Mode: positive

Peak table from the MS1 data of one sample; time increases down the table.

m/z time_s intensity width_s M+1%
492.460 1053 2.2e1 9 -
761.749 1053 1.4e1 5 -
515.543 1053 9.8e0 6 -
540.550 1054 5.1e1 7 -
603.555 1054 5.1e1 9 -
651.654 1054 3.5e1 4 -
558.502 1054 2.4e1 6 -
756.713 1054 1.8e1 5 -
519.457 1054 2.6e1 4 -
543.461 1054 2.1e1 5 -
516.437 1054 1.3e1 4 -
637.640 1055 4.8e1 11 -
553.553 1055 3.7e1 4 -
112.091 1055 2.5e1 4 -
339.346 1055 1.9e1 6 -
739.668 1055 7.5e0 2 -
273.170 1055 3.1e1 4 -
506.461 1055 2.7e1 4 -
555.586 1055 2.4e1 6 -
143.155 1055 2.2e1 3 -
541.545 1055 2.1e1 7 -
759.738 1055 1.7e1 4 -
450.395 1055 1.3e1 7 -
642.599 1056 4.7e1 8 -
512.530 1056 2.9e1 7 -
507.474 1056 2.5e1 3 -
217.113 1056 2.2e1 9 -
628.576 1056 4.7e1 7 -
611.636 1056 4.1e1 4 -
533.485 1056 2.7e1 5 -
718.702 1057 4.7e1 2 -
641.578 1057 3.5e1 7 -
401.943 1057 2.4e1 12 -
634.877 1057 2.3e1 4 -
491.442 1057 2.1e1 5 -
504.457 1057 1.8e1 3 -
514.528 1057 1.6e1 4 -
567.568 1058 4.5e1 3 -
587.534 1058 4.4e1 4 -
670.613 1058 3.8e1 7 -
693.675 1058 3.6e1 5 -
627.559 1058 3.1e1 5 -
530.849 1058 2.5e1 5 -
702.877 1058 2.3e1 4 -
477.415 1058 1.8e1 3 -
600.538 1058 3.5e1 3 -
728.715 1058 2.8e1 4 -
515.435 1058 2.1e1 4 -
479.423 1058 1.5e1 5 -
512.518 1059 3.7e1 16 -
695.686 1059 2.9e1 4 -
740.713 1059 2.7e1 5 -
129.993 1059 2.7e1 11 -
683.630 1059 2.6e1 6 -
498.909 1059 3.8e1 6 -
506.469 1059 2.1e1 5 -
513.528 1059 1.3e1 9 -
684.637 1060 4.0e1 8 -
700.671 1060 3.8e1 8 -
518.466 1060 2.2e1 5 -
762.756 1060 1.8e1 4 -
603.558 1060 5.1e1 4 -
557.478 1060 3.2e1 6 -
625.652 1060 2.5e1 5 -
462.855 1060 1.5e1 5 -
243.948 1060 1.4e1 6 -
510.502 1061 4.2e1 6 -
702.683 1061 4.1e1 3 -
728.700 1061 3.1e1 5 -
469.934 1061 2.9e1 7 -
742.716 1061 2.3e1 3 -
634.887 1061 1.9e1 3 -
259.160 1061 1.4e1 6 -
643.586 1061 4.3e1 15 -
573.514 1061 4.2e1 9 -
561.521 1061 3.9e1 5 -
718.712 1061 3.5e1 4 -
273.174 1061 3.3e1 6 -
685.638 1061 3.2e1 5 -
526.530 1062 4.6e1 5 -
600.551 1062 4.2e1 3 -
523.494 1062 3.8e1 3 -
494.472 1062 2.3e1 10 -
479.451 1062 1.5e1 4 -
331.218 1062 1.2e1 4 -
716.700 1062 4.4e1 6 -
561.509 1062 4.2e1 6 -
677.669 1062 3.5e1 4 -
521.489 1062 3.3e1 3 -
508.493 1062 3.2e1 5 -
393.296 1062 1.3e1 4 -
467.428 1062 1.1e1 5 -
242.930 1062 1.0e1 3 -
534.504 1063 5.2e1 5 -
641.587 1063 4.6e1 6 -
597.518 1063 2.7e1 5 -
477.415 1063 2.0e1 4 -
451.391 1063 1.2e1 3 -
776.834 1063 8.1e0 5 -
657.610 1063 4.6e1 6 -
670.629 1063 4.4e1 5 -
539.533 1063 3.5e1 8 -
519.469 1063 2.8e1 4 -
758.742 1063 2.3e1 4 -
478.425 1063 1.9e1 6 -
757.609 1063 9.1e0 4 -
449.380 1064 2.4e1 4 -
504.452 1064 2.1e1 4 -
656.607 1064 5.0e1 3 -
523.505 1064 4.1e1 5 -
672.638 1064 3.9e1 4 -
714.682 1064 3.5e1 5 -
509.488 1064 2.9e1 6 -
498.501 1064 2.4e1 6 -
157.087 1064 1.4e1 4 -
170.099 1064 1.2e1 6 -
647.631 1065 5.1e1 10 -
574.521 1065 5.0e1 5 -
522.507 1065 4.4e1 14 -
567.568 1065 4.3e1 4 -
535.492 1065 4.2e1 9 -
546.498 1065 3.8e1 15 -
671.628 1065 3.3e1 11 -
489.409 1065 1.9e1 4 -
467.442 1065 1.7e1 4 -
566.894 1065 1.3e1 3 -
539.420 1065 1.0e1 4 -
614.555 1065 4.7e1 6 -
615.555 1065 4.6e1 14 -
537.511 1065 4.2e1 12 -
522.498 1065 3.8e1 4 -
673.645 1065 3.5e1 7 -
641.572 1065 3.4e1 5 -
509.479 1065 2.7e1 5 -
465.417 1065 1.7e1 3 -
470.476 1065 1.5e1 5 -
339.353 1065 1.1e1 5 -
574.530 1066 4.7e1 5 -
586.536 1066 3.6e1 8 -
531.464 1066 3.3e1 5 -
763.757 1066 1.3e1 5 -
524.511 1067 4.8e1 3 -
537.520 1067 4.6e1 4 -
654.617 1067 3.9e1 4 -
534.496 1067 3.6e1 4 -
520.483 1067 3.3e1 7 -
507.464 1067 3.0e1 4 -
491.439 1067 2.2e1 5 -
740.696 1067 1.9e1 3 -
565.545 1067 5.0e1 6 -
697.633 1069 2.8e1 6 -
285.911 1070 2.3e1 3 -
425.770 1071 3.9e1 5 -
153.010 1071 1.5e1 4 -
139.473 1071 1.2e1 6 -
341.814 1073 4.4e1 2 -
217.866 1073 3.1e1 4 -
413.749 1073 2.1e1 3 -
426.745 1073 2.0e1 4 -
422.794 1073 1.7e1 5 -
253.914 1073 4.8e1 4 -
174.957 1073 3.9e1 4 -
214.893 1073 2.0e1 3 -
523.708 1073 1.4e1 3 -
371.832 1073 1.2e1 5 -
293.863 1074 4.7e1 4 -
313.908 1074 1.1e1 3 -
203.974 1074 1.8e1 4 -
456.736 1074 1.6e1 3 -
321.893 1074 1.4e1 4 -
102.096 1074 9.1e0 5 -
169.979 1075 4.6e1 7 -
145.933 1075 4.3e1 8 -
156.967 1075 4.1e1 3 -
223.991 1075 3.7e1 5 -
320.881 1075 2.9e1 5 -
175.958 1075 1.8e1 3 -
117.965 1075 1.0e1 2 -
420.792 1075 3.2e1 4 -
180.995 1075 1.6e1 5 -
520.736 1075 1.3e1 3 -
183.993 1076 2.7e1 3 -
176.974 1076 1.5e1 10 -
110.521 1076 3.3e1 18 -
117.939 1076 2.2e1 5 -
184.996 1076 2.1e1 3 -
102.012 1076 9.5e0 4 -
138.996 1077 2.1e1 5 -
145.941 1077 5.1e1 4 -
512.829 1077 4.5e1 10 -
149.959 1077 3.9e1 8 -
129.958 1077 1.8e1 7 -
451.784 1077 1.7e1 4 -
332.893 1077 7.1e0 5 -
185.987 1078 4.6e1 9 -
260.878 1078 3.4e1 5 -
300.906 1078 3.0e1 4 -
261.872 1078 1.7e1 3 -
109.022 1078 1.6e1 12 -
169.983 1079 4.7e1 4 -
113.020 1079 7.8e0 5 -
332.893 1079 7.1e0 5 -
199.990 1079 2.4e1 4 -
597.659 1079 2.0e1 5 -
158.005 1079 2.0e1 7 -
125.965 1079 1.2e1 4 -
124.957 1079 1.1e1 4 -
112.516 1079 9.1e0 6 -
261.885 1079 9.1e0 6 -
111.524 1079 9.1e0 10 -
100.011 1079 7.1e0 4 -
525.715 1080 2.2e1 4 -
127.966 1080 1.2e1 8 -
493.721 1080 9.1e0 4 -
148.473 1080 1.7e1 6 -
146.978 1081 2.1e1 5 -
136.464 1081 2.0e1 11 -
223.999 1081 1.1e1 2 -
167.981 1081 9.1e0 4 -
163.999 1081 5.5e0 7 -
259.894 1081 4.9e1 5 -
134.478 1081 8.1e0 4 -
262.865 1082 3.3e1 4 -
277.897 1082 1.4e1 4 -
435.725 1082 1.1e1 9 -
263.867 1082 3.7e1 11 -
276.899 1083 3.5e1 7 -
131.976 1083 3.2e1 13 -
480.731 1083 3.1e1 8 -
137.973 1083 2.3e1 2 -
217.866 1083 1.6e1 4 -
581.647 1083 8.0e0 5 -
299.915 1083 2.3e1 3 -
238.370 1083 1.4e1 6 -
494.816 1083 1.4e1 4 -
199.986 1083 1.0e1 3 -
101.011 1083 5.1e0 2 -
115.971 1084 4.0e1 13 -
256.895 1084 3.1e1 8 -
183.993 1084 1.7e1 5 -
597.647 1084 1.7e1 7 -
410.784 1084 1.5e1 8 -
187.965 1084 1.1e1 5 -
125.967 1084 1.1e1 3 -
464.735 1085 8.1e0 5 -
102.088 1085 8.1e0 4 -
111.519 1085 9.1e0 6 -
151.956 1085 7.1e0 5 -
247.873 1086 2.5e1 6 -
117.938 1086 2.0e1 6 -
103.961 1086 7.1e0 8 -
140.962 1086 2.9e1 8 -
262.870 1086 2.1e1 3 -
259.897 1087 4.5e1 6 -
276.331 1087 8.1e0 3 -
110.964 1087 7.1e0 5 -
105.963 1087 7.0e0 7 -
244.872 1087 3.1e1 4 -
185.991 1087 2.7e1 5 -
143.964 1088 4.3e1 15 -
275.900 1088 3.6e1 3 -
100.509 1088 2.3e1 24 -
318.797 1088 3.1e1 15 -
365.796 1088 1.2e1 5 -
263.870 1089 3.8e1 4 -
136.464 1089 1.4e1 3 -
364.803 1089 1.4e1 5 -
238.378 1090 1.5e1 3 -
271.900 1090 6.1e0 5 -
110.518 1090 1.1e1 3 -
112.960 1091 2.1e1 6 -
201.015 1091 2.1e1 3 -
156.012 1091 1.5e1 9 -
285.899 1091 1.5e1 5 -
101.971 1091 7.1e0 7 -
103.963 1091 6.7e0 6 -
256.889 1092 2.5e1 7 -
183.990 1092 1.2e1 5 -
291.862 1092 1.0e1 5 -
110.982 1092 6.1e0 5 -
146.985 1092 5.1e0 4 -
235.878 1092 1.7e1 3 -
308.874 1092 6.1e0 4 -
193.928 1093 1.6e1 8 -
512.826 1093 1.2e1 8 -
148.977 1093 8.1e0 3 -
133.940 1093 6.1e0 4 -
117.942 1093 1.5e1 3 -
288.899 1093 1.4e1 6 -
110.520 1093 1.2e1 3 -
143.966 1094 4.4e1 4 -
238.368 1094 7.1e0 4 -
316.811 1094 5.7e0 4 -
363.797 1095 4.2e1 4 -
201.006 1095 2.3e1 4 -
187.964 1095 9.1e0 4 -
185.991 1095 2.4e1 7 -
102.094 1096 1.3e1 4 -
129.964 1096 9.1e0 6 -
115.974 1096 2.6e1 4 -
304.902 1096 2.0e1 5 -
276.898 1096 1.7e1 4 -
125.970 1096 9.1e0 4 -
126.975 1097 1.0e1 3 -
131.932 1097 9.1e0 11 -
146.981 1097 7.1e0 4 -
303.894 1098 2.3e1 4 -
160.984 1098 1.0e1 2 -
131.979 1098 1.0e1 5 -
105.967 1098 6.1e0 7 -
140.963 1099 1.9e1 6 -
143.964 1100 4.5e1 27 -
213.885 1100 6.1e0 3 -
363.801 1100 2.8e1 9 -
108.958 1100 7.1e0 5 -
111.971 1102 3.1e1 16 -
408.792 1102 3.7e1 7 -
154.973 1102 3.2e1 5 -
117.937 1102 2.2e1 6 -
193.923 1102 1.3e1 6 -
318.807 1102 1.1e1 4 -
107.958 1103 9.1e0 5 -
275.880 1103 8.3e0 5 -
151.948 1103 6.1e0 4 -
111.023 1105 1.1e1 4 -
247.867 1105 6.2e0 7 -
117.942 1106 2.7e1 7 -
244.867 1106 9.1e0 4 -
111.020 1107 1.0e1 8 -
512.846 1107 7.1e0 3 -
110.015 1107 6.0e0 5 -
115.978 1107 1.2e1 5 -
275.889 1108 1.0e1 4 -
186.963 1109 3.9e1 19 -
135.948 1110 1.5e1 6 -
154.976 1110 1.7e1 5 -
185.988 1110 1.6e1 7 -
256.902 1110 6.1e0 5 -
163.947 1111 1.2e1 4 -
115.964 1111 1.1e1 4 -
246.871 1111 4.4e1 11 -
155.000 1111 3.3e1 5 -
241.884 1111 1.5e1 4 -
102.094 1111 1.2e1 10 -
131.934 1111 6.8e0 4 -
130.010 1112 8.1e0 3 -
137.967 1113 7.1e0 7 -
128.959 1114 3.3e1 5 -
111.976 1114 1.6e1 4 -
303.893 1115 7.1e0 3 -
236.940 1115 6.1e0 5 -
131.938 1115 6.1e0 3 -
131.976 1115 6.1e0 5 -
163.948 1116 1.2e1 4 -
135.947 1116 2.4e1 3 -
145.963 1116 1.8e1 3 -
291.858 1116 6.1e0 4 -
263.871 1117 2.5e1 4 -
408.800 1117 2.3e1 6 -
100.936 1120 1.6e1 9 -
115.974 1120 1.3e1 8 -
142.965 1122 4.6e1 7 -
128.954 1122 3.8e1 19 -
213.933 1122 6.1e0 7 -
145.937 1122 3.6e1 5 -
163.944 1123 1.2e1 4 -
259.903 1123 7.2e0 3 -
420.788 1124 7.1e0 6 -
116.952 1124 9.2e0 6 -
115.974 1124 6.1e0 4 -
263.869 1126 1.6e1 4 -
185.990 1126 1.3e1 3 -
107.953 1126 1.2e1 6 -
363.806 1126 9.1e0 4 -
156.984 1126 6.1e0 4 -
146.940 1127 1.5e1 9 -
115.968 1129 9.1e0 5 -
159.975 1130 2.0e1 6 -
107.957 1130 1.2e1 5 -
149.959 1131 7.1e0 3 -
155.001 1133 2.0e1 7 -
137.963 1134 6.1e0 6 -
263.871 1134 1.3e1 7 -
114.967 1135 1.6e1 6 -
135.947 1136 2.9e1 15 -
186.966 1136 2.4e1 5 -
160.992 1136 8.5e0 4 -
130.971 1137 2.8e1 10 -
128.033 1137 7.1e0 4 -
146.940 1138 1.6e1 4 -
112.958 1138 7.1e0 5 -
102.093 1139 1.5e1 19 -
145.940 1139 4.1e1 6 -
128.956 1139 1.9e1 4 -
453.804 1140 7.1e0 6 -
143.962 1141 3.1e1 13 -
130.968 1141 2.1e1 5 -
154.971 1141 7.7e0 5 -
185.994 1141 1.0e1 6 -
116.959 1141 9.1e0 4 -
